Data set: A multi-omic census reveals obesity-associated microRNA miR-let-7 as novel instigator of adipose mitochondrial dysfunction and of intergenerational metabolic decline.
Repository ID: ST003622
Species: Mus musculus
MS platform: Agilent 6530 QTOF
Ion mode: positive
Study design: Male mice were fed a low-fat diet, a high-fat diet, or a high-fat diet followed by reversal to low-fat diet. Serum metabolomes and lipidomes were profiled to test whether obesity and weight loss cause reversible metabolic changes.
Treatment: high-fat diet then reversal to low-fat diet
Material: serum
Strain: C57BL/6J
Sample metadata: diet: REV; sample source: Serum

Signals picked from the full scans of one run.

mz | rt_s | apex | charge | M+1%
136.051 | 216 | 2.5e3 | - | -
195.995 | 216 | 1.2e3 | - | -
355.078 | 216 | 1.8e3 | - | -
154.968 | 216 | 1.4e3 | - | -
370.160 | 216 | 1.3e3 | - | -
116.071 | 216 | 2.2e3 | - | -
207.986 | 216 | 8.7e2 | - | -
142.963 | 216 | 8.0e2 | - | -
334.104 | 216 | 6.7e2 | - | -
176.093 | 217 | 1.7e3 | - | -
345.989 | 217 | 1.5e3 | - | -
214.052 | 217 | 7.7e2 | - | -
100.185 | 217 | 7.5e2 | - | -
201.996 | 217 | 1.6e3 | - | -
171.993 | 217 | 7.9e2 | - | -
351.995 | 217 | 7.8e2 | - | -
959.956 | 217 | 7.4e2 | - | -
116.976 | 217 | 1.7e3 | - | -
102.128 | 217 | 1.2e3 | - | -
156.045 | 217 | 1.1e3 | - | -
329.142 | 217 | 8.0e2 | - | -
180.991 | 218 | 8.2e2 | - | -
61.038 | 218 | 8.2e2 | - | -
276.180 | 218 | 1.5e3 | - | -
173.079 | 218 | 2.1e3 | - | -
179.127 | 219 | 1.0e3 | - | -
128.069 | 219 | 6.8e2 | - | -
226.126 | 219 | 1.8e3 | - | -
230.101 | 219 | 1.8e3 | - | -
291.097 | 219 | 1.3e3 | - | -
208.125 | 219 | 8.8e2 | - | -
149.985 | 219 | 8.1e2 | - | -
197.999 | 219 | 7.9e2 | - | -
219.134 | 219 | 2.0e3 | - | -
334.181 | 219 | 1.2e3 | - | -
291.156 | 219 | 9.5e2 | - | -
407.107 | 220 | 1.9e3 | - | -
365.197 | 220 | 1.3e3 | - | -
91.505 | 220 | 1.2e3 | - | -
774.403 | 220 | 9.1e2 | - | -
142.961 | 220 | 9.0e2 | - | -
207.983 | 220 | 8.8e2 | - | -
144.045 | 220 | 7.0e2 | - | -
81.938 | 220 | 1.8e3 | - | -
154.966 | 220 | 1.7e3 | - | -
195.992 | 221 | 1.1e3 | - | -
109.076 | 221 | 9.9e2 | - | -
385.124 | 221 | 7.4e2 | - | -
146.079 | 221 | 6.9e2 | - | -
257.101 | 221 | 9.5e2 | - | -
244.065 | 221 | 7.5e2 | - | -
109.944 | 221 | 7.1e2 | - | -
209.103 | 221 | 6.7e2 | - | -
272.112 | 221 | 3.5e3 | - | -
346.179 | 221 | 1.2e3 | - | -
182.082 | 221 | 1.2e3 | - | -
130.966 | 221 | 9.6e2 | - | -
90.009 | 221 | 9.6e2 | - | -
221.095 | 222 | 1.3e3 | - | -
225.075 | 222 | 1.0e3 | - | -
208.132 | 222 | 9.4e2 | - | -
142.054 | 222 | 7.0e2 | - | -
167.013 | 222 | 1.6e3 | - | -
392.189 | 222 | 1.5e3 | - | -
179.121 | 222 | 1.0e3 | - | -
382.078 | 222 | 1.0e3 | - | -
959.962 | 222 | 8.8e2 | - | -
146.075 | 222 | 8.7e2 | - | -
233.093 | 222 | 7.3e2 | - | -
229.066 | 222 | 7.1e2 | - | -
181.988 | 222 | 7.1e2 | - | -
103.040 | 222 | 6.9e2 | - | -
174.958 | 222 | 6.7e2 | - | -
116.070 | 222 | 1.3e3 | - | -
159.970 | 222 | 1.1e3 | - | -
202.144 | 223 | 1.3e3 | - | -
113.963 | 223 | 7.2e2 | - | -
217.103 | 223 | 2.4e3 | - | -
436.196 | 223 | 1.5e3 | - | -
140.962 | 223 | 7.8e2 | - | -
131.927 | 223 | 7.2e2 | - | -
156.043 | 224 | 1.5e3 | - | -
149.986 | 224 | 9.0e2 | - | -
280.139 | 224 | 3.9e3 | - | -
359.191 | 224 | 2.1e3 | - | -
172.956 | 224 | 1.2e3 | - | -
199.144 | 224 | 1.2e3 | - | -
130.049 | 224 | 1.0e3 | - | -
188.092 | 224 | 9.9e2 | - | -
88.509 | 224 | 8.4e2 | - | -
318.094 | 224 | 8.0e2 | - | -
178.054 | 225 | 1.9e3 | - | -
216.087 | 225 | 1.7e3 | - | -
279.075 | 225 | 2.8e3 | - | -
177.111 | 225 | 2.6e3 | - | -
274.125 | 225 | 1.8e3 | - | -
240.180 | 225 | 1.2e3 | - | -
218.268 | 225 | 1.1e3 | - | -
89.060 | 226 | 4.1e3 | - | -
151.096 | 226 | 1.3e3 | - | -
125.025 | 226 | 1.3e3 | - | -
151.037 | 226 | 1.1e3 | - | -
45.035 | 226 | 8.5e2 | - | -
274.173 | 226 | 1.5e3 | - | -
150.047 | 226 | 9.2e2 | - | -
203.140 | 226 | 2.0e3 | - | -
172.960 | 226 | 9.9e2 | - | -
132.009 | 226 | 7.8e2 | - | -
242.099 | 227 | 4.2e3 | - | -
447.180 | 227 | 2.7e3 | - | -
124.030 | 227 | 1.6e3 | - | -
103.040 | 227 | 1.6e3 | - | -
263.081 | 227 | 1.3e3 | - | -
694.138 | 227 | 7.4e2 | - | -
145.047 | 227 | 1.5e3 | - | -
484.757 | 227 | 1.1e3 | 2 | 69
157.084 | 227 | 9.2e2 | - | -
417.060 | 228 | 2.8e3 | - | -
601.301 | 228 | 2.3e3 | - | -
387.110 | 228 | 2.1e3 | - | -
269.039 | 228 | 2.0e3 | - | -
245.064 | 228 | 1.6e3 | - | -
98.984 | 228 | 1.3e3 | - | -
201.047 | 228 | 7.2e2 | - | -
401.095 | 228 | 3.8e3 | - | -
223.990 | 228 | 1.4e3 | - | -
394.170 | 228 | 1.1e3 | - | -
176.127 | 228 | 7.5e2 | - | -
354.080 | 228 | 7.3e2 | - | -
451.132 | 228 | 2.8e3 | - | -
423.081 | 228 | 1.4e3 | - | -
165.111 | 228 | 9.1e2 | - | -
362.179 | 229 | 3.3e3 | - | -
532.261 | 229 | 2.4e3 | - | -
364.827 | 229 | 1.1e3 | - | -
347.188 | 229 | 9.6e2 | - | -
341.196 | 229 | 7.6e2 | - | -
356.227 | 229 | 3.8e3 | - | -
539.251 | 229 | 2.2e3 | - | -
365.494 | 229 | 2.0e3 | 3 | 38
355.171 | 229 | 1.9e3 | - | -
359.833 | 229 | 1.5e3 | - | -
542.256 | 229 | 1.1e3 | - | -
200.139 | 229 | 7.1e2 | - | -
558.225 | 229 | 6.9e2 | - | -
547.232 | 229 | 3.9e3 | 2 | 49
272.170 | 229 | 1.3e3 | - | -
429.151 | 229 | 1.2e3 | - | -
437.163 | 229 | 8.0e2 | - | -
543.255 | 229 | 7.1e2 | - | -
399.102 | 230 | 2.0e3 | - | -
207.113 | 230 | 1.5e3 | - | -
355.095 | 230 | 1.1e3 | - | -
237.132 | 230 | 8.2e2 | - | -
131.930 | 230 | 7.5e2 | - | -
122.964 | 230 | 1.8e3 | - | -
480.220 | 230 | 1.5e3 | - | -
194.118 | 230 | 1.1e3 | - | -
405.197 | 231 | 2.8e3 | 1 | 35
280.134 | 231 | 1.2e3 | - | -
229.102 | 231 | 9.5e2 | - | -
436.221 | 231 | 7.7e2 | - | -
263.079 | 231 | 1.3e3 | - | -
351.701 | 231 | 1.1e3 | - | -
154.970 | 231 | 9.8e2 | - | -
109.076 | 231 | 9.3e2 | - | -
106.086 | 231 | 2.9e3 | - | -
224.127 | 231 | 1.0e3 | - | -
207.985 | 231 | 8.0e2 | - | -
122.145 | 231 | 7.0e2 | - | -
368.092 | 232 | 9.2e2 | - | -
419.318 | 232 | 9.1e2 | - | -
199.993 | 232 | 7.5e2 | - | -
130.965 | 232 | 8.3e2 | - | -
433.249 | 232 | 2.0e3 | 2 | 56
173.078 | 233 | 1.6e3 | - | -
130.044 | 233 | 8.2e2 | - | -
108.963 | 233 | 7.2e2 | - | -
254.137 | 233 | 2.8e3 | - | -
301.127 | 233 | 1.1e3 | - | -
151.035 | 233 | 9.1e2 | - | -
233.321 | 233 | 7.9e2 | - | -
179.096 | 233 | 7.2e2 | - | -
201.073 | 233 | 2.2e3 | - | -
263.077 | 234 | 1.1e3 | - | -
166.089 | 234 | 9.4e2 | - | -
140.961 | 234 | 8.9e2 | - | -
495.157 | 234 | 3.4e3 | - | -
393.144 | 234 | 8.8e2 | - | -
181.987 | 234 | 7.0e2 | - | -
199.144 | 234 | 2.6e3 | - | -
115.085 | 234 | 8.7e2 | - | -
218.108 | 234 | 7.8e2 | - | -
180.991 | 234 | 7.4e2 | - | -
90.508 | 235 | 1.9e3 | - | -
421.117 | 235 | 1.6e3 | - | -
154.967 | 235 | 1.4e3 | - | -
174.954 | 235 | 6.9e2 | - | -
305.130 | 235 | 6.7e2 | - | -
136.051 | 235 | 2.4e3 | - | -
1041.437 | 235 | 1.5e3 | 1 | 40
223.064 | 235 | 7.6e2 | - | -
959.967 | 235 | 7.4e2 | - | -
200.991 | 235 | 7.0e2 | - | -
146.074 | 235 | 6.7e2 | - | -
445.121 | 235 | 4.2e3 | - | -
400.253 | 235 | 1.7e3 | - | -
461.088 | 235 | 1.7e3 | - | -
322.132 | 235 | 1.0e3 | - | -
129.053 | 235 | 6.8e2 | - | -
316.139 | 236 | 3.4e3 | - | -
88.509 | 236 | 7.4e2 | - | -
229.152 | 236 | 1.1e3 | - | -
90.007 | 236 | 1.1e3 | - | -
102.127 | 236 | 9.8e2 | - | -
123.057 | 236 | 9.3e2 | - | -
243.084 | 236 | 8.0e2 | - | -
324.165 | 236 | 3.7e3 | - | -
384.223 | 236 | 2.8e3 | - | -
247.114 | 236 | 1.1e3 | - | -
291.086 | 236 | 9.3e2 | - | -
156.046 | 236 | 9.2e2 | - | -
205.097 | 236 | 8.9e2 | - | -
235.119 | 237 | 1.9e3 | - | -
270.155 | 237 | 1.8e3 | - | -
84.960 | 237 | 1.4e3 | - | -
229.155 | 237 | 1.0e3 | - | -
325.164 | 237 | 9.4e2 | - | -
165.112 | 237 | 2.0e3 | - | -
128.070 | 237 | 8.9e2 | - | -
151.034 | 237 | 6.8e2 | - | -
421.149 | 237 | 4.2e3 | - | -
298.098 | 237 | 4.1e3 | - | -
318.153 | 237 | 3.1e3 | - | -
443.130 | 237 | 1.3e3 | - | -
172.958 | 237 | 1.2e3 | - | -
196.122 | 237 | 7.9e2 | - | -
146.081 | 237 | 7.0e2 | - | -
68.994 | 238 | 1.1e3 | - | -
276.180 | 238 | 1.9e3 | - | -
90.009 | 238 | 9.0e2 | - | -
710.075 | 238 | 2.9e3 | - | -
323.103 | 238 | 2.2e3 | - | -
284.208 | 238 | 1.8e3 | - | -
412.555 | 238 | 1.0e3 | - | -
349.142 | 238 | 9.8e2 | - | -
621.570 | 238 | 7.5e2 | - | -
89.060 | 239 | 2.5e3 | - | -
709.934 | 239 | 2.5e3 | - | -
827.927 | 239 | 2.0e3 | 3 | 111
177.113 | 239 | 1.9e3 | - | -
828.418 | 239 | 1.7e3 | - | -
709.795 | 239 | 1.5e3 | - | -
406.207 | 239 | 1.4e3 | - | -
827.765 | 239 | 1.1e3 | - | -
621.316 | 239 | 8.3e2 | - | -
151.100 | 239 | 6.8e2 | - | -
710.360 | 239 | 1.5e3 | - | -
110.010 | 239 | 1.0e3 | - | -
159.967 | 239 | 9.4e2 | - | -
993.515 | 239 | 8.8e2 | - | -
206.045 | 239 | 8.7e2 | - | -
348.068 | 239 | 8.7e2 | - | -
321.152 | 239 | 3.1e3 | - | -
223.116 | 239 | 3.0e3 | - | -
413.143 | 239 | 2.5e3 | - | -
129.055 | 239 | 1.4e3 | - | -
828.588 | 239 | 1.4e3 | - | -
539.181 | 239 | 1.3e3 | - | -
242.011 | 239 | 1.2e3 | - | -
346.144 | 239 | 9.8e2 | - | -
140.960 | 239 | 7.5e2 | - | -
167.010 | 240 | 1.5e3 | - | -
115.075 | 240 | 2.3e3 | - | -
710.219 | 240 | 1.4e3 | - | -
316.195 | 240 | 1.4e3 | - | -
298.183 | 240 | 9.5e2 | - | -
203.090 | 240 | 8.6e2 | - | -
585.794 | 240 | 2.1e3 | 2 | 77
235.117 | 240 | 2.0e3 | - | -
103.040 | 240 | 1.8e3 | - | -
147.067 | 241 | 2.1e3 | - | -
786.162 | 241 | 1.5e3 | 1 | 37
150.526 | 241 | 9.4e2 | - | -
667.196 | 241 | 4.0e3 | 1 | 36
142.064 | 241 | 3.8e3 | - | -
117.059 | 241 | 3.4e3 | - | -
305.024 | 241 | 2.8e3 | - | -
189.184 | 241 | 2.8e3 | - | -
463.107 | 241 | 2.7e3 | - | -
1006.907 | 241 | 9.1e2 | - | -
191.083 | 241 | 8.6e2 | - | -
77.039 | 241 | 7.0e2 | - | -
237.123 | 241 | 6.9e2 | - | -
368.158 | 241 | 6.8e2 | - | -
740.358 | 241 | 3.1e3 | 2 | 88
232.154 | 241 | 9.4e2 | - | -
493.910 | 242 | 2.9e3 | 3 | 83
1012.948 | 242 | 1.2e3 | - | -
119.071 | 242 | 7.7e2 | - | -
445.252 | 242 | 1.7e3 | - | -
923.867 | 242 | 9.7e2 | - | -
221.098 | 242 | 7.4e2 | - | -
612.266 | 242 | 3.9e3 | 3 | 95
449.965 | 242 | 3.7e3 | 2 | 60
450.219 | 242 | 3.7e3 | - | -
917.895 | 242 | 3.7e3 | 2 | 106
459.450 | 242 | 2.4e3 | 2 | 79
925.379 | 242 | 2.2e3 | - | -
927.890 | 242 | 1.1e3 | 1 | 84
593.612 | 242 | 1.1e3 | - | -
662.328 | 242 | 9.9e2 | - | -
889.913 | 242 | 7.7e2 | - | -
512.218 | 242 | 7.5e2 | - | -
455.462 | 242 | 6.7e2 | - | -
455.954 | 243 | 3.4e3 | 2 | 48
459.702 | 243 | 2.2e3 | - | -
574.305 | 243 | 1.6e3 | - | -
844.313 | 243 | 1.6e3 | - | -
463.195 | 243 | 1.4e3 | - | -
912.396 | 243 | 1.1e3 | - | -
936.878 | 243 | 9.9e2 | 2 | 143
120.080 | 243 | 7.9e2 | - | -
938.358 | 243 | 6.9e2 | - | -
456.204 | 243 | 2.6e3 | - | -
936.867 | 243 | 1.9e3 | 2 | 76
263.079 | 243 | 1.0e3 | - | -
195.075 | 243 | 9.1e2 | - | -
110.009 | 243 | 7.0e2 | - | -
419.318 | 243 | 6.7e2 | - | -
617.255 | 243 | 1.8e3 | - | -
920.903 | 243 | 1.7e3 | 2 | 115
620.276 | 243 | 9.9e2 | - | -
929.395 | 243 | 7.3e2 | 1 | 81
367.760 | 243 | 7.2e2 | - | -
230.061 | 243 | 2.3e3 | - | -
349.153 | 243 | 1.2e3 | - | -
255.041 | 243 | 8.5e2 | - | -
923.387 | 243 | 8.2e2 | - | -
847.365 | 243 | 7.5e2 | - | -
163.037 | 244 | 1.6e3 | - | -
202.067 | 244 | 1.5e3 | - | -
466.184 | 244 | 8.1e2 | 1 | 48
147.073 | 244 | 7.6e2 | - | -
561.230 | 244 | 7.5e2 | - | -
368.191 | 244 | 3.5e3 | - | -
132.101 | 244 | 2.2e3 | - | -
283.128 | 244 | 1.5e3 | - | -
613.267 | 244 | 1.4e3 | - | -
360.162 | 244 | 1.3e3 | - | -
859.383 | 244 | 1.1e3 | 2 | 76
158.092 | 244 | 9.4e2 | - | -
109.076 | 244 | 7.3e2 | - | -
363.027 | 244 | 1.7e3 | - | -
385.219 | 244 | 1.6e3 | - | -
416.211 | 244 | 1.6e3 | - | -
172.957 | 244 | 7.7e2 | - | -
338.183 | 244 | 7.7e2 | - | -
143.105 | 245 | 3.2e3 | - | -
114.071 | 245 | 2.8e3 | - | -
898.336 | 245 | 1.1e3 | - | -
125.097 | 245 | 7.2e2 | - | -
429.151 | 245 | 7.0e2 | - | -
566.903 | 245 | 3.1e3 | - | -
601.535 | 245 | 2.3e3 | - | -
183.098 | 245 | 1.3e3 | - | -
915.773 | 245 | 1.2e3 | - | -
991.373 | 245 | 8.4e2 | 1 | 87
920.286 | 245 | 6.8e2 | - | -
908.296 | 245 | 3.0e3 | 2 | 91
601.203 | 245 | 2.4e3 | 3 | 72
605.868 | 245 | 2.1e3 | 3 | 90
911.311 | 245 | 1.8e3 | - | -
927.273 | 245 | 1.3e3 | 2 | 80
357.238 | 245 | 1.2e3 | - | -
359.131 | 245 | 8.2e2 | - | -
919.284 | 245 | 7.1e2 | - | -
478.274 | 246 | 1.7e3 | - | -
360.220 | 246 | 1.0e3 | - | -
533.175 | 246 | 4.2e3 | - | -
853.803 | 246 | 1.1e3 | 2 | 110
539.183 | 246 | 3.7e3 | - | -
133.088 | 246 | 1.8e3 | - | -
89.060 | 246 | 1.8e3 | - | -
451.215 | 246 | 1.5e3 | - | -
952.490 | 247 | 2.3e3 | 1 | 55
177.112 | 247 | 1.3e3 | - | -
129.056 | 247 | 1.1e3 | - | -
365.179 | 247 | 8.6e2 | - | -
328.234 | 247 | 6.7e2 | - | -
158.101 | 247 | 2.3e3 | - | -
222.101 | 247 | 1.8e3 | - | -
244.080 | 247 | 1.5e3 | - | -
150.092 | 247 | 9.7e2 | - | -
218.080 | 247 | 3.9e3 | - | -
273.095 | 248 | 2.7e3 | - | -
303.106 | 248 | 2.0e3 | - | -
190.050 | 248 | 1.9e3 | - | -
420.236 | 248 | 1.9e3 | 2 | 55
514.287 | 248 | 1.7e3 | - | -
